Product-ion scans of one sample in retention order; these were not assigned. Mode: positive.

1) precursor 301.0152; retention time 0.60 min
[
186.0898(100%)
221.0583(54%)
185.0824(51%)
108.0694(21%)
223.0562(15%)
204.0332(14%)
187.0908(11%)
169.0619(10%)
107.0608(10%)
222.0590(8%)
219.0435(7%)
170.0720(6%)
109.0718(6%)
159.0805(5%)
205.0337(5%)
184.0788(4%)
220.0453(3%)
168.0551(3%)
]

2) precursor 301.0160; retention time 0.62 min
[
186.0900(100%)
221.0585(69%)
185.0823(50%)
108.0694(24%)
223.0556(17%)
204.0333(17%)
107.0621(17%)
187.0930(14%)
169.0646(10%)
222.0605(10%)
219.0448(8%)
159.0793(7%)
205.0341(4%)
170.0713(3%)
]

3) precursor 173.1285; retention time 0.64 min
[
144.0776(100%)
158.0781(67%)
131.9272(53%)
100.0166(51%)
147.1051(45%)
107.0722(43%)
129.0233(43%)
153.9921(43%)
132.0002(41%)
138.9637(41%)
131.0743(40%)
110.1006(37%)
115.0439(36%)
109.0728(35%)
157.8891(35%)
94.9537(34%)
117.0631(33%)
146.0905(31%)
98.0544(31%)
110.9785(31%)
132.0829(30%)
153.9600(29%)
146.0174(28%)
128.0497(27%)
145.0843(27%)
154.9605(27%)
136.9280(23%)
132.0436(22%)
108.0848(21%)
]

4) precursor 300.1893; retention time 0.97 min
[
186.0891(100%)
221.0585(57%)
185.0818(45%)
108.0678(22%)
204.0318(20%)
219.0416(15%)
222.0596(14%)
159.0782(11%)
223.0547(11%)
107.0630(10%)
169.0619(8%)
187.0951(8%)
131.0607(7%)
166.0815(7%)
142.0523(5%)
124.0438(5%)
100.9709(5%)
129.1022(4%)
168.0525(4%)
235.0492(4%)
198.0934(4%)
177.0155(4%)
256.0824(4%)
228.1463(4%)
156.1055(4%)
183.1611(4%)
229.1141(4%)
146.0531(4%)
209.1315(3%)
212.0999(3%)
234.0264(3%)
266.0803(3%)
98.0601(3%)
104.9989(3%)
131.0977(3%)
145.9642(3%)
]

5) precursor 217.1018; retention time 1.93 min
[
144.0818(100%)
143.0732(23%)
194.9436(16%)
145.0842(15%)
113.9610(13%)
152.9308(12%)
172.0945(12%)
191.0268(11%)
196.9457(11%)
100.0803(10%)
115.0588(10%)
115.9625(10%)
134.8588(10%)
209.9722(10%)
103.0570(10%)
141.0736(10%)
152.0031(10%)
116.9105(10%)
129.1001(10%)
176.9300(10%)
130.0629(10%)
119.0154(9%)
127.9845(9%)
116.0652(9%)
171.0947(9%)
188.1094(9%)
54.0306(9%)
112.0721(9%)
176.9630(9%)
146.0582(9%)
131.0724(9%)
136.9327(8%)
137.0583(8%)
184.0423(8%)
117.0717(8%)
129.9960(8%)
]

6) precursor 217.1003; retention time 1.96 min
[
144.0802(100%)
145.0829(23%)
143.0744(19%)
176.9312(14%)
194.9410(12%)
154.0624(12%)
186.9282(12%)
155.0573(11%)
144.1236(11%)
169.1036(10%)
130.0656(10%)
215.1119(10%)
204.9448(10%)
111.0874(9%)
170.0602(9%)
121.9981(9%)
133.9370(9%)
162.9087(9%)
163.9022(9%)
170.9178(9%)
129.0526(9%)
132.9313(9%)
140.9130(9%)
126.9522(9%)
141.1302(9%)
159.0776(9%)
103.0570(8%)
128.0517(8%)
188.9213(8%)
113.9697(8%)
150.9730(8%)
154.9754(8%)
175.9384(8%)
138.0444(8%)
157.1132(8%)
167.0498(8%)
]

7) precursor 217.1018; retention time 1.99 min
[
144.0808(100%)
176.9345(19%)
143.0719(16%)
113.9618(15%)
145.0829(15%)
128.0522(11%)
131.9772(10%)
117.9615(10%)
106.0997(10%)
112.0783(10%)
142.0724(10%)
146.0683(10%)
172.1282(9%)
91.0642(9%)
186.9333(9%)
158.1187(9%)
103.0546(9%)
152.9257(8%)
127.0573(8%)
154.9925(8%)
79.0268(8%)
130.0718(8%)
133.0137(8%)
161.0617(8%)
154.0621(8%)
194.9538(8%)
196.9280(7%)
105.0601(7%)
115.0519(7%)
133.9300(7%)
142.0548(7%)
146.0196(7%)
117.0716(7%)
167.0033(7%)
176.0411(7%)
123.0870(7%)
]

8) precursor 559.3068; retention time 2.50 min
[
187.1080(100%)
157.1349(45%)
268.1670(43%)
274.1432(35%)
186.1297(20%)
171.0742(20%)
312.1342(19%)
141.0757(18%)
242.1109(18%)
189.0888(16%)
286.1722(15%)
185.1274(15%)
355.1928(15%)
178.0459(14%)
148.0756(13%)
266.1487(13%)
196.1039(13%)
311.1797(13%)
337.6574(13%)
401.1236(13%)
494.1861(13%)
250.1343(13%)
403.8752(13%)
208.1182(12%)
342.2643(12%)
497.0980(12%)
131.0859(12%)
366.0712(12%)
195.0503(12%)
310.1707(12%)
401.9101(12%)
159.0950(12%)
216.0992(12%)
257.1143(11%)
302.0952(11%)
418.0590(11%)
]

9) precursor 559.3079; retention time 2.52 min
[
187.1070(100%)
185.1271(75%)
157.1344(51%)
355.1914(48%)
337.1918(33%)
274.1391(31%)
268.1622(27%)
286.1672(25%)
492.3008(24%)
443.2475(21%)
195.0863(21%)
523.2982(21%)
328.1650(21%)
235.0371(19%)
511.9651(19%)
136.0781(18%)
112.0887(18%)
461.2672(18%)
291.0388(18%)
321.1498(18%)
481.5459(18%)
183.0831(17%)
237.1230(17%)
332.1280(17%)
446.1230(16%)
470.2069(16%)
170.0507(16%)
305.0735(16%)
350.1975(16%)
343.0993(16%)
368.1351(16%)
436.0039(16%)
91.0642(15%)
167.0931(15%)
217.1230(15%)
258.1122(15%)
]

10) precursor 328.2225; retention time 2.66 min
[
120.0809(100%)
136.0790(51%)
215.1385(34%)
103.0548(26%)
165.0573(22%)
121.0838(21%)
169.1338(18%)
187.1428(16%)
269.1411(16%)
229.1548(15%)
227.0703(14%)
275.1547(14%)
242.1248(14%)
138.0911(14%)
188.0658(13%)
227.0901(13%)
204.1332(13%)
183.0674(13%)
151.0610(13%)
245.0802(13%)
209.0860(12%)
270.8819(12%)
158.0440(12%)
183.1212(12%)
110.0736(12%)
121.0991(12%)
131.0041(12%)
167.1654(12%)
147.0702(12%)
169.0494(12%)
177.1031(12%)
215.1684(12%)
231.1243(12%)
234.1090(11%)
253.1586(11%)
294.1675(11%)
]

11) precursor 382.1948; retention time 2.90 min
[
173.1274(100%)
136.0776(38%)
366.1191(25%)
130.0818(21%)
341.3564(20%)
202.0663(19%)
165.0505(18%)
147.0447(17%)
295.1883(17%)
281.1253(16%)
148.0610(15%)
219.1104(15%)
128.1057(15%)
122.9107(14%)
160.0722(14%)
314.1425(13%)
365.1664(13%)
174.1341(13%)
379.0039(13%)
175.0350(13%)
203.1584(13%)
251.8505(12%)
254.1061(12%)
313.1988(12%)
380.1369(12%)
268.0930(12%)
243.0914(12%)
354.2286(12%)
171.0709(12%)
194.0881(12%)
226.1721(12%)
311.1866(12%)
333.1359(12%)
344.0794(12%)
120.0847(11%)
143.0396(11%)
]

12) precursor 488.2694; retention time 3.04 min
[
143.1179(100%)
171.1138(43%)
132.1009(40%)
189.1213(34%)
254.1513(31%)
187.0688(20%)
300.1578(18%)
169.0620(17%)
231.0936(17%)
318.1656(16%)
195.0689(16%)
201.1258(16%)
313.1548(14%)
173.1330(14%)
120.0798(13%)
122.0705(13%)
125.0756(12%)
258.1122(12%)
229.1152(12%)
295.1950(11%)
358.1134(11%)
461.1313(11%)
375.2252(11%)
294.9964(10%)
129.1093(10%)
240.0556(10%)
179.1378(10%)
183.1101(10%)
188.1938(10%)
113.0647(10%)
133.1023(10%)
205.9932(10%)
240.1324(10%)
141.0693(10%)
155.0916(10%)
144.1287(10%)
]

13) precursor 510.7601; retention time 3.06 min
[
230.1129(100%)
110.0718(31%)
482.1993(28%)
215.1379(21%)
483.1936(19%)
231.1166(16%)
292.1059(16%)
248.1085(12%)
217.0795(12%)
213.0853(12%)
211.1468(11%)
239.1063(11%)
436.1931(11%)
310.1323(11%)
133.0616(11%)
183.1471(11%)
265.1299(11%)
120.0802(10%)
484.1995(10%)
185.1277(10%)
229.1549(10%)
195.0858(9%)
211.1228(9%)
266.1293(9%)
354.1372(9%)
122.0705(9%)
216.1151(9%)
508.1615(9%)
454.2080(8%)
157.1338(8%)
264.1420(8%)
276.1246(8%)
143.0815(8%)
202.1230(8%)
210.8168(8%)
411.1562(8%)
]

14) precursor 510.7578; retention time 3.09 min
[
230.1135(100%)
482.1970(45%)
454.1989(44%)
239.1094(39%)
213.0861(37%)
411.1566(33%)
136.0819(29%)
129.1009(29%)
183.1508(28%)
345.1352(27%)
464.2097(26%)
166.0988(26%)
274.1155(24%)
359.0995(24%)
396.1629(23%)
195.0825(23%)
464.1698(23%)
245.1192(21%)
215.1402(21%)
493.1574(21%)
509.2263(21%)
205.0784(20%)
49.9440(19%)
285.0948(19%)
450.2180(19%)
331.1584(18%)
341.1401(18%)
175.0930(18%)
294.1313(18%)
365.1022(18%)
127.0775(17%)
382.1140(17%)
422.9220(17%)
110.0718(17%)
224.1144(17%)
227.1060(17%)
]

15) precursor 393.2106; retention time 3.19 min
[
393.2077(100%)
120.0809(41%)
136.0762(35%)
279.1370(35%)
329.1737(25%)
347.1879(23%)
277.1332(22%)
335.1693(22%)
309.1449(21%)
311.1627(18%)
129.1024(17%)
271.1518(17%)
327.1648(16%)
231.0985(15%)
171.1126(14%)
165.0354(14%)
182.0801(14%)
279.0853(14%)
280.1366(14%)
248.1357(14%)
192.1137(14%)
299.0143(13%)
303.1821(13%)
276.1344(13%)
143.1162(12%)
121.0863(12%)
212.1029(12%)
211.1429(12%)
250.1547(12%)
355.1962(12%)
283.1345(12%)
312.1859(12%)
134.0910(11%)
147.0783(11%)
197.0414(11%)
245.1066(11%)
]

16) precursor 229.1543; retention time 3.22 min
[
181.0746(100%)
199.0869(56%)
182.0799(33%)
154.0653(28%)
148.0781(24%)
128.0541(18%)
200.0883(18%)
155.0685(14%)
144.0841(14%)
163.0684(12%)
130.0672(12%)
179.0620(12%)
209.0677(12%)
147.0543(11%)
167.9990(11%)
158.0114(11%)
194.0329(11%)
136.0696(10%)
175.0325(10%)
158.0924(10%)
120.0562(10%)
180.0688(10%)
120.0897(10%)
153.0241(10%)
109.1039(10%)
112.0783(10%)
124.0727(10%)
211.0362(10%)
146.0629(10%)
149.0658(10%)
168.0371(10%)
220.0945(10%)
107.0499(9%)
207.0822(9%)
213.1233(9%)
132.0869(9%)
]

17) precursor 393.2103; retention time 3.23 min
[
393.2093(100%)
143.1158(52%)
120.0793(43%)
136.0773(40%)
185.1623(36%)
137.0806(30%)
129.1016(27%)
347.1823(27%)
185.0970(25%)
264.1194(25%)
257.0858(24%)
329.1766(24%)
277.1308(23%)
327.1600(23%)
309.1984(23%)
181.1055(22%)
232.1206(22%)
387.1913(22%)
327.2488(20%)
269.1254(20%)
206.0857(20%)
276.1282(20%)
282.1355(19%)
307.1361(19%)
141.1041(19%)
368.2334(18%)
219.1062(18%)
295.1602(18%)
325.1486(17%)
311.1689(17%)
192.1019(17%)
391.1791(16%)
229.1541(16%)
326.1505(16%)
263.0975(15%)
229.2137(15%)
]

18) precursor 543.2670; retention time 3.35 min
[
279.1332(100%)
110.0721(32%)
439.1575(25%)
336.2023(22%)
195.0879(19%)
280.1364(19%)
510.1933(13%)
324.1255(11%)
482.2036(9%)
136.0760(8%)
166.0598(8%)
229.1555(7%)
393.2258(7%)
440.1576(7%)
281.1390(7%)
237.1348(7%)
167.0925(7%)
522.2668(6%)
292.2083(6%)
302.0940(6%)
138.0682(5%)
187.0710(5%)
294.1580(5%)
511.1977(5%)
365.2238(5%)
363.1288(5%)
182.0805(5%)
220.1055(5%)
122.0748(4%)
306.1193(4%)
126.1382(4%)
538.2248(4%)
373.1328(4%)
196.0906(4%)
343.2029(4%)
476.2077(4%)
]

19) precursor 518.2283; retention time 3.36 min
[
229.1541(100%)
309.1454(48%)
176.0375(39%)
155.0792(25%)
272.0651(24%)
226.0831(24%)
501.1971(23%)
290.0807(22%)
275.1083(20%)
260.1032(18%)
250.1085(18%)
201.1254(17%)
187.1481(17%)
129.1031(17%)
148.0441(17%)
230.1584(16%)
388.1115(16%)
181.0575(16%)
329.1863(15%)
208.0690(15%)
310.1517(15%)
245.0584(14%)
198.0854(14%)
291.0880(14%)
437.2068(13%)
99.9152(13%)
336.1519(13%)
277.0359(12%)
167.0823(12%)
235.1105(12%)
428.1953(12%)
483.1793(12%)
402.1795(12%)
305.1468(12%)
330.1554(12%)
412.1344(12%)
]

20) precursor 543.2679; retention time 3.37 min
[
279.1339(100%)
110.0720(38%)
439.1580(20%)
336.2044(19%)
280.1366(17%)
195.0887(14%)
510.1928(11%)
324.1310(8%)
482.1989(6%)
522.2703(6%)
302.0996(6%)
337.2061(6%)
393.2226(6%)
237.1355(6%)
318.1913(5%)
440.1582(5%)
472.2011(5%)
306.1168(4%)
171.1501(4%)
281.1393(4%)
111.0752(4%)
166.0618(4%)
322.1492(4%)
167.0923(4%)
187.0702(4%)
233.1305(4%)
511.1973(4%)
296.1399(3%)
182.0836(3%)
439.2171(3%)
441.1644(3%)
538.2206(3%)
294.1583(3%)
494.2700(3%)
476.2117(3%)
220.1062(3%)
]

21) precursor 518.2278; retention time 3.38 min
[
229.1553(100%)
309.1474(62%)
208.0733(36%)
176.0383(30%)
230.1548(29%)
226.0813(26%)
267.1347(26%)
175.0519(21%)
322.0308(19%)
437.1979(18%)
207.1141(18%)
171.1137(17%)
129.1054(17%)
229.1244(16%)
152.1035(15%)
291.0852(15%)
393.1817(14%)
398.1358(14%)
201.1252(14%)
213.1600(13%)
157.1339(13%)
272.0653(13%)
147.0509(12%)
244.1274(12%)
221.2285(11%)
316.2253(11%)
407.1981(11%)
204.1175(11%)
290.0815(11%)
384.1597(11%)
466.2011(11%)
228.1017(11%)
299.1110(11%)
120.0869(11%)
161.1376(11%)
206.0535(11%)
]

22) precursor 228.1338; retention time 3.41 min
[
181.0757(100%)
199.0865(51%)
154.0648(39%)
182.0785(15%)
200.0905(11%)
180.0661(5%)
179.0638(5%)
130.0660(4%)
155.0665(4%)
127.0527(4%)
141.0574(3%)
183.0873(3%)
153.0560(3%)
]

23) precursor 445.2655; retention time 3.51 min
[
187.1084(100%)
215.1019(90%)
169.0970(41%)
216.1109(33%)
231.1701(28%)
187.1458(28%)
188.1103(27%)
132.1004(20%)
170.0896(18%)
142.0851(16%)
136.0761(15%)
143.1191(14%)
155.0543(14%)
229.1574(14%)
314.1685(13%)
217.1082(13%)
398.2859(13%)
129.1035(12%)
328.1841(12%)
186.1264(12%)
145.0555(12%)
201.1246(12%)
233.0817(11%)
54.0173(11%)
443.1346(11%)
173.1295(11%)
272.1356(11%)
288.1514(11%)
195.0641(11%)
201.0831(11%)
142.1107(10%)
203.1103(10%)
359.1669(10%)
144.1019(10%)
385.3337(10%)
140.0011(10%)
]

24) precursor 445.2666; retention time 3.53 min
[
187.1067(100%)
215.1007(35%)
173.0951(33%)
146.0605(30%)
129.1029(30%)
169.0992(30%)
120.0807(27%)
141.1032(24%)
186.1233(23%)
274.1444(22%)
216.1157(21%)
215.1332(20%)
242.1436(20%)
175.1018(19%)
191.0863(19%)
251.1239(18%)
136.0753(18%)
251.1552(18%)
243.1303(17%)
401.2075(17%)
141.0649(17%)
188.1104(17%)
246.1953(17%)
201.1190(16%)
231.1710(16%)
143.1199(16%)
185.1190(16%)
254.1449(16%)
314.1725(16%)
202.0871(15%)
291.1719(15%)
204.0720(15%)
212.1031(15%)
217.1359(15%)
184.0961(15%)
227.0932(15%)
]

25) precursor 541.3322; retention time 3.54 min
[
229.1544(100%)
185.1299(44%)
157.1331(38%)
101.0714(28%)
181.0971(21%)
230.1583(20%)
339.2031(20%)
215.1392(20%)
242.1492(17%)
313.1884(16%)
158.1392(13%)
186.1340(13%)
209.0897(12%)
132.1025(11%)
124.0418(11%)
244.1270(11%)
208.1047(10%)
180.1140(10%)
213.0896(10%)
373.1487(9%)
197.1266(9%)
129.1051(9%)
316.0023(9%)
182.0943(8%)
460.7727(8%)
231.1481(8%)
324.1279(8%)
228.1557(8%)
214.1538(8%)
217.1379(8%)
539.2820(8%)
199.0797(8%)
239.0947(8%)
301.9745(8%)
338.9592(8%)
225.1314(8%)
]

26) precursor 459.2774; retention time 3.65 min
[
215.1385(100%)
169.1315(41%)
129.1004(27%)
229.1232(22%)
201.1233(21%)
216.1435(20%)
217.1373(20%)
189.0893(15%)
171.1098(15%)
197.1251(15%)
185.1621(14%)
156.0123(14%)
130.0867(13%)
173.0783(13%)
159.0762(12%)
231.1048(11%)
439.1859(11%)
216.1013(11%)
187.1406(11%)
155.1227(10%)
357.2205(10%)
258.1485(10%)
456.2232(10%)
440.2259(9%)
167.1012(9%)
422.0644(9%)
150.1560(9%)
423.1964(9%)
170.1208(9%)
218.1117(9%)
141.1031(9%)
143.0851(9%)
202.0815(9%)
227.1745(9%)
285.1622(9%)
136.0744(9%)
]

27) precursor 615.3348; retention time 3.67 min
[
227.1046(100%)
340.1875(33%)
199.1105(32%)
457.2647(30%)
385.1701(23%)
332.2197(21%)
156.0129(21%)
256.1278(18%)
228.1098(17%)
285.0199(17%)
377.0029(17%)
157.1309(17%)
231.1683(17%)
197.1230(16%)
331.2224(16%)
212.1033(15%)
200.1416(15%)
187.1030(15%)
214.1509(15%)
358.1639(15%)
287.0179(14%)
136.0766(14%)
199.1446(14%)
439.2683(14%)
498.2544(13%)
500.2436(13%)
369.1782(12%)
480.5752(12%)
342.2158(12%)
329.2374(12%)
244.1225(11%)
243.1352(11%)
199.0661(11%)
267.1165(11%)
358.1956(11%)
202.0867(11%)
]

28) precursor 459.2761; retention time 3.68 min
[
215.1388(100%)
120.0799(41%)
169.1345(34%)
216.1335(19%)
123.0680(19%)
210.1098(18%)
385.2178(18%)
185.1596(17%)
129.0677(16%)
187.1453(16%)
173.1313(15%)
245.1355(15%)
151.0612(15%)
382.1808(15%)
243.1343(15%)
171.1468(14%)
280.1530(14%)
342.9789(14%)
262.1176(14%)
115.0866(13%)
145.8374(13%)
345.1395(13%)
205.0788(13%)
375.6957(13%)
110.0723(12%)
155.1241(12%)
231.1722(12%)
211.0973(12%)
406.2045(12%)
200.0488(11%)
227.1112(11%)
251.1420(11%)
141.1044(11%)
147.0450(11%)
198.1416(11%)
424.9241(11%)
]

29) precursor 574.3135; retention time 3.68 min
[
156.0116(100%)
287.0168(52%)
285.0193(26%)
279.1359(23%)
158.0099(21%)
108.0454(16%)
286.0249(13%)
129.1039(12%)
157.0127(10%)
288.0205(10%)
385.2223(8%)
289.0148(8%)
120.0818(7%)
215.1421(7%)
109.0453(6%)
201.1227(6%)
130.1035(6%)
254.1973(5%)
343.1591(5%)
187.1078(5%)
243.1673(5%)
225.1732(4%)
200.1407(4%)
260.0941(4%)
173.1304(4%)
368.1916(4%)
133.0186(4%)
180.0716(4%)
159.0996(4%)
372.1594(4%)
228.1306(4%)
154.0490(3%)
213.1636(3%)
307.0323(3%)
337.2091(3%)
562.8480(3%)
]

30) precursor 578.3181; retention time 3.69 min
[
279.1335(100%)
280.1356(33%)
183.1122(33%)
173.1277(20%)
201.1210(16%)
197.1346(15%)
156.0101(13%)
120.0810(12%)
136.0770(12%)
285.0189(10%)
282.1836(9%)
169.1311(8%)
235.1292(8%)
227.0704(8%)
247.1182(7%)
287.0074(7%)
229.1563(7%)
261.1241(7%)
182.0823(7%)
235.1494(7%)
350.2057(7%)
249.0985(7%)
237.1696(6%)
176.1061(6%)
128.1048(6%)
207.1204(6%)
233.1281(6%)
323.9674(6%)
166.0853(6%)
346.1432(6%)
187.1100(6%)
358.1213(5%)
295.1907(5%)
420.7670(5%)
502.1197(5%)
159.1095(5%)
]

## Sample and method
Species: Homo sapiens
MS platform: maXis
Study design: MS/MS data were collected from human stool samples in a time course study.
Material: stool
Method: maXis instrument, MS/MS
Project: Human Stool Study from Human Stool
